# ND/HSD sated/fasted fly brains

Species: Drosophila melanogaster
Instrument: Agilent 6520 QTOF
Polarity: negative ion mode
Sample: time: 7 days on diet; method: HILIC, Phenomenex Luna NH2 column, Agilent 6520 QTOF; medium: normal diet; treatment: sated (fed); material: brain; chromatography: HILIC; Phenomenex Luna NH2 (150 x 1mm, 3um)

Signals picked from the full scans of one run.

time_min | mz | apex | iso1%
15.67 | 114.019 | 2.5e3 | -
15.69 | 169.985 | 1.4e4 | 7
15.69 | 303.023 | 7.5e3 | 15
15.70 | 133.033 | 4.7e3 | -
15.77 | 301.065 | 4.6e3 | -
15.77 | 339.021 | 2.6e3 | -
15.80 | 317.039 | 6.6e3 | 14
15.87 | 146.045 | 1.8e5 | 6
15.87 | 331.054 | 1.6e4 | 15
15.87 | 315.080 | 9.6e3 | 14
15.89 | 128.035 | 2.4e4 | -
15.89 | 184.001 | 2.0e4 | 8
15.89 | 168.027 | 1.1e4 | 7
15.89 | 540.052 | 8.6e3 | 24
15.89 | 353.036 | 4.8e3 | -
15.90 | 369.010 | 4.9e3 | -
15.90 | 662.100 | 4.6e3 | 29
15.92 | 390.992 | 3.0e3 | -
16.34 | 220.886 | 2.8e3 | -
16.35 | 210.915 | 2.7e3 | -
16.74 | 173.957 | 2.8e3 | -
16.75 | 132.936 | 3.7e3 | -
17.07 | 274.104 | 4.1e3 | -
17.25 | 210.918 | 2.4e3 | -
17.27 | 286.911 | 2.9e3 | -
17.39 | 154.947 | 1.7e4 | -
17.54 | 136.937 | 4.5e3 | -
17.62 | 210.920 | 2.6e3 | -
17.69 | 258.037 | 2.9e3 | -
17.82 | 239.016 | 1.3e4 | -
17.82 | 120.013 | 3.4e3 | -
18.12 | 292.891 | 7.9e3 | -
18.14 | 370.868 | 2.8e3 | -
18.17 | 364.889 | 3.4e3 | -
18.17 | 560.140 | 3.1e3 | 23
18.30 | 310.902 | 4.6e3 | -
18.40 | 306.077 | 1.2e4 | 14
18.45 | 233.924 | 4.6e3 | -
18.45 | 234.922 | 3.8e3 | -
18.57 | 286.912 | 1.0e4 | -
18.57 | 308.098 | 8.2e3 | 10
18.59 | 172.958 | 2.6e4 | -
18.59 | 232.924 | 2.5e4 | -
18.59 | 336.898 | 6.6e3 | 24
18.59 | 208.934 | 5.2e3 | -
18.59 | 288.909 | 4.2e3 | 17
18.59 | 474.842 | 3.6e3 | -
18.59 | 258.921 | 3.6e3 | -
18.59 | 210.927 | 2.6e3 | -
18.60 | 396.865 | 4.6e3 | 28
18.67 | 248.973 | 5.8e3 | -
18.67 | 199.969 | 2.6e3 | -
18.67 | 203.067 | 2.4e3 | -
18.69 | 245.114 | 1.0e4 | 12
18.69 | 231.099 | 6.6e3 | -
18.69 | 344.180 | 3.2e3 | -
18.69 | 358.195 | 3.0e3 | -
18.69 | 346.159 | 2.6e3 | -
18.70 | 329.030 | 1.8e4 | 15
18.70 | 291.083 | 7.4e3 | -
18.70 | 259.131 | 7.0e3 | -
18.70 | 330.167 | 5.5e3 | 18
18.70 | 351.014 | 2.8e3 | -
18.70 | 346.164 | 2.8e3 | -
18.75 | 188.056 | 8.4e3 | -
18.75 | 344.005 | 6.3e3 | 12
18.80 | 88.041 | 6.5e3 | -
18.80 | 114.020 | 6.1e3 | -
18.82 | 174.041 | 2.6e5 | 9
18.82 | 130.051 | 4.6e4 | 8
18.82 | 156.030 | 5.3e3 | -
18.82 | 196.023 | 4.6e3 | 11
18.82 | 211.997 | 3.5e3 | -
18.82 | 371.071 | 3.3e3 | -
19.00 | 275.035 | 3.0e3 | -
19.05 | 258.932 | 2.5e3 | -
19.14 | 96.966 | 3.6e3 | -
19.17 | 606.075 | 6.0e3 | 23
19.24 | 252.917 | 1.4e4 | -
19.24 | 154.950 | 1.1e4 | -
19.24 | 118.945 | 3.7e3 | -
19.24 | 96.962 | 3.6e3 | -
19.24 | 136.938 | 3.5e3 | -
19.24 | 274.895 | 3.3e3 | -
19.24 | 334.866 | 3.0e3 | -
19.24 | 314.868 | 2.5e3 | -
19.25 | 174.939 | 2.1e4 | -
19.25 | 232.924 | 7.9e3 | -
19.25 | 118.942 | 5.7e3 | -
19.25 | 425.081 | 5.3e3 | 20
19.25 | 156.931 | 3.1e3 | -
19.25 | 258.921 | 2.8e3 | -
19.25 | 523.048 | 2.8e3 | 17
19.27 | 165.021 | 1.0e4 | -
19.27 | 216.910 | 6.4e3 | -
19.27 | 194.930 | 4.2e3 | -
19.27 | 156.934 | 2.7e3 | -
19.27 | 290.871 | 2.7e3 | -
19.29 | 134.917 | 3.3e3 | -
19.29 | 334.862 | 3.2e3 | -
19.29 | 314.863 | 2.6e3 | -
19.50 | 252.914 | 1.6e4 | -
19.50 | 292.893 | 5.7e3 | 24
19.50 | 254.910 | 2.8e3 | -
19.52 | 330.891 | 3.1e3 | 27
19.54 | 336.898 | 6.2e3 | -
19.54 | 348.903 | 3.7e3 | 18
19.54 | 389.051 | 3.0e3 | -
19.54 | 426.879 | 2.5e3 | 24
19.54 | 396.864 | 2.5e3 | 36
19.55 | 288.950 | 5.7e3 | -
19.55 | 366.927 | 3.4e3 | 22
19.55 | 145.015 | 2.7e3 | -
19.55 | 174.042 | 2.4e3 | -
19.57 | 424.033 | 6.6e3 | -
19.57 | 565.047 | 5.6e3 | 15
19.57 | 291.084 | 4.2e3 | 16
19.57 | 502.010 | 3.3e3 | 25
19.57 | 439.053 | 2.9e3 | -
19.59 | 361.075 | 2.7e4 | -
19.59 | 368.039 | 3.0e3 | -
19.59 | 693.118 | 2.5e3 | -
19.60 | 346.057 | 8.0e4 | 13
19.60 | 360.075 | 3.3e3 | -
19.62 | 444.029 | 1.1e4 | -
19.62 | 459.048 | 3.5e3 | -
19.70 | 121.030 | 2.1e5 | 8
19.70 | 165.019 | 1.9e5 | 10
19.70 | 187.001 | 2.9e3 | -
19.72 | 77.040 | 1.2e4 | -
19.79 | 176.939 | 2.7e3 | -
19.80 | 232.911 | 2.3e3 | -
19.82 | 194.945 | 2.5e3 | -
19.89 | 216.928 | 2.7e3 | -
19.90 | 174.947 | 1.6e4 | 7
19.92 | 390.867 | 2.5e3 | 21
19.95 | 234.914 | 5.8e3 | -
19.95 | 291.083 | 5.6e3 | 14
19.95 | 312.891 | 4.9e3 | -
19.95 | 252.923 | 4.3e3 | -
20.04 | 236.024 | 6.8e3 | 10
20.14 | 386.033 | 5.3e3 | 17
20.32 | 611.144 | 1.9e4 | 29
20.34 | 272.882 | 9.6e3 | 26
20.35 | 194.907 | 8.9e3 | -
20.35 | 350.859 | 3.3e3 | 27
20.47 | 643.116 | 3.9e3 | -
20.59 | 362.051 | 1.1e4 | 16
20.82 | 210.918 | 3.7e3 | -
20.84 | 270.881 | 2.4e3 | -
20.85 | 136.937 | 7.9e3 | -
21.00 | 347.039 | 2.1e4 | 12
21.02 | 502.994 | 2.6e3 | 31
21.10 | 158.082 | 2.7e3 | -
21.10 | 335.902 | 2.7e3 | -
21.10 | 194.937 | 2.7e3 | -
21.12 | 246.062 | 5.2e3 | 15
21.30 | 286.913 | 2.7e3 | 21
21.39 | 210.919 | 2.5e3 | -
21.40 | 286.912 | 2.5e3 | -
21.50 | 204.035 | 1.2e4 | -
21.50 | 126.057 | 5.2e3 | -
21.50 | 82.068 | 2.6e3 | -
21.52 | 204.034 | 1.1e4 | -
21.52 | 248.024 | 1.0e4 | 12
21.59 | 205.037 | 2.6e3 | -
21.62 | 456.968 | 4.8e3 | -
21.64 | 197.040 | 8.7e4 | -
21.64 | 116.026 | 1.3e4 | -
21.64 | 301.014 | 9.9e3 | 10
21.64 | 377.994 | 6.8e3 | -
21.64 | 300.016 | 3.1e3 | -
21.64 | 294.995 | 3.0e3 | -
21.64 | 196.037 | 2.5e3 | -
21.65 | 378.991 | 2.4e4 | 14
21.65 | 191.020 | 2.0e4 | 7
21.65 | 372.971 | 5.6e3 | 26
21.65 | 134.036 | 2.7e3 | -
22.00 | 414.873 | 2.7e3 | -
22.17 | 323.933 | 5.0e3 | -
22.17 | 167.978 | 4.8e3 | -
22.17 | 401.910 | 3.2e3 | 26
22.34 | 293.891 | 2.8e3 | -
22.35 | 210.919 | 4.0e3 | -
22.37 | 208.935 | 3.4e3 | -
22.39 | 705.992 | 2.6e3 | -
22.40 | 192.903 | 2.4e3 | -
22.42 | 194.938 | 3.8e3 | -
22.42 | 207.070 | 3.4e3 | -
22.42 | 270.881 | 2.8e3 | -
22.44 | 116.963 | 3.0e3 | -
22.62 | 274.881 | 2.9e3 | -
22.65 | 294.888 | 2.9e3 | -
22.67 | 233.924 | 3.5e3 | -
22.67 | 132.936 | 2.9e3 | -
22.69 | 441.040 | 5.7e3 | -
22.69 | 426.022 | 5.4e3 | -
22.69 | 234.920 | 4.4e3 | -
22.70 | 312.898 | 3.2e3 | -
22.90 | 194.939 | 3.2e3 | -
23.09 | 805.985 | 2.0e4 | 19
23.09 | 1040.038 | 6.5e3 | 29
23.09 | 119.036 | 6.2e3 | 12
23.09 | 705.990 | 2.6e3 | -
23.49 | 312.898 | 2.9e3 | -
23.49 | 192.905 | 2.3e3 | -
23.77 | 233.925 | 3.0e3 | -
24.62 | 312.899 | 2.8e3 | -
24.72 | 294.889 | 2.5e3 | -
24.75 | 194.939 | 2.7e3 | -
25.07 | 210.917 | 3.2e3 | -
25.64 | 154.948 | 5.5e4 | -
25.64 | 173.958 | 7.8e3 | -
25.64 | 155.948 | 6.0e3 | -
25.64 | 233.924 | 4.2e3 | -
25.65 | 172.958 | 7.6e4 | -
25.65 | 136.937 | 1.3e4 | -
25.69 | 207.070 | 3.6e3 | -
25.70 | 535.809 | 3.2e3 | -
25.87 | 270.882 | 2.9e3 | -
25.92 | 155.947 | 5.2e3 | -
25.94 | 173.958 | 7.8e3 | -
25.94 | 174.956 | 7.7e3 | -
25.94 | 536.807 | 2.7e3 | -
25.95 | 194.939 | 3.4e3 | -
26.05 | 312.901 | 3.1e3 | 21
26.07 | 156.946 | 4.9e3 | -
26.95 | 552.818 | 2.6e3 | -
27.00 | 439.876 | 2.5e3 | -
27.05 | 294.889 | 3.7e3 | -
27.07 | 578.816 | 4.9e3 | -
27.09 | 232.925 | 2.4e4 | -
27.09 | 310.902 | 8.2e3 | -
27.09 | 476.840 | 5.3e3 | 30
27.09 | 352.858 | 5.2e3 | -
27.09 | 234.921 | 4.3e3 | -
27.09 | 257.925 | 2.9e3 | -
27.10 | 337.899 | 8.8e3 | -
27.10 | 534.809 | 7.4e3 | -
27.10 | 456.832 | 6.2e3 | -
27.10 | 398.863 | 5.7e3 | -
27.10 | 293.891 | 4.1e3 | -
27.10 | 270.881 | 2.7e3 | -
27.10 | 577.819 | 2.4e3 | -
27.12 | 292.892 | 1.8e4 | -
27.12 | 335.902 | 8.4e3 | -
27.12 | 225.010 | 7.2e3 | 15
27.12 | 518.849 | 5.9e3 | 41
27.14 | 396.865 | 2.3e4 | -
27.14 | 258.921 | 9.8e3 | 20
27.14 | 370.868 | 5.0e3 | 34
27.15 | 233.925 | 3.9e3 | -
27.15 | 312.904 | 3.2e3 | -
27.17 | 500.839 | 3.4e3 | -
27.19 | 338.897 | 6.6e3 | -
27.19 | 517.851 | 2.5e3 | -
27.20 | 314.026 | 6.0e3 | 19
27.22 | 414.874 | 5.9e3 | 35
27.24 | 474.842 | 1.8e4 | 38
27.24 | 274.881 | 4.0e3 | -
27.24 | 457.832 | 2.4e3 | -
27.25 | 336.899 | 3.5e4 | -
27.25 | 395.868 | 6.1e3 | -
27.25 | 440.872 | 4.8e3 | -
27.25 | 318.888 | 2.4e3 | 33
27.27 | 477.289 | 2.8e3 | 27
27.29 | 412.825 | 4.7e3 | -
27.32 | 248.973 | 1.1e4 | -
27.32 | 397.865 | 7.3e3 | -
27.32 | 473.845 | 4.5e3 | -
27.34 | 255.234 | 2.9e3 | 20
27.44 | 210.927 | 3.3e3 | -
27.49 | 210.922 | 3.0e3 | -
27.49 | 265.149 | 2.6e3 | -
27.57 | 234.923 | 2.8e3 | -
27.62 | 274.883 | 2.5e3 | -
27.67 | 288.910 | 3.0e3 | -
27.69 | 234.922 | 3.1e3 | -
27.75 | 210.926 | 3.5e3 | -
27.75 | 274.881 | 2.6e3 | -
27.77 | 286.912 | 5.7e3 | -
28.09 | 155.947 | 2.8e3 | -
28.22 | 288.911 | 3.1e3 | -
28.34 | 210.925 | 3.6e3 | -
29.07 | 288.909 | 2.5e3 | -
30.95 | 210.924 | 3.0e3 | -
31.42 | 957.970 | 3.0e3 | -
31.43 | 208.936 | 3.0e3 | -
31.55 | 210.926 | 2.3e3 | -
32.38 | 956.975 | 2.3e3 | -
32.42 | 210.927 | 2.8e3 | -
32.42 | 176.045 | 2.4e3 | -
32.55 | 395.868 | 2.8e3 | -
32.67 | 248.973 | 4.3e3 | -
32.77 | 210.923 | 2.8e3 | -
32.90 | 210.925 | 2.7e3 | -
32.97 | 210.924 | 2.4e3 | -
35.20 | 210.925 | 2.6e3 | -
35.67 | 210.925 | 3.1e3 | -
36.20 | 210.924 | 2.4e3 | -
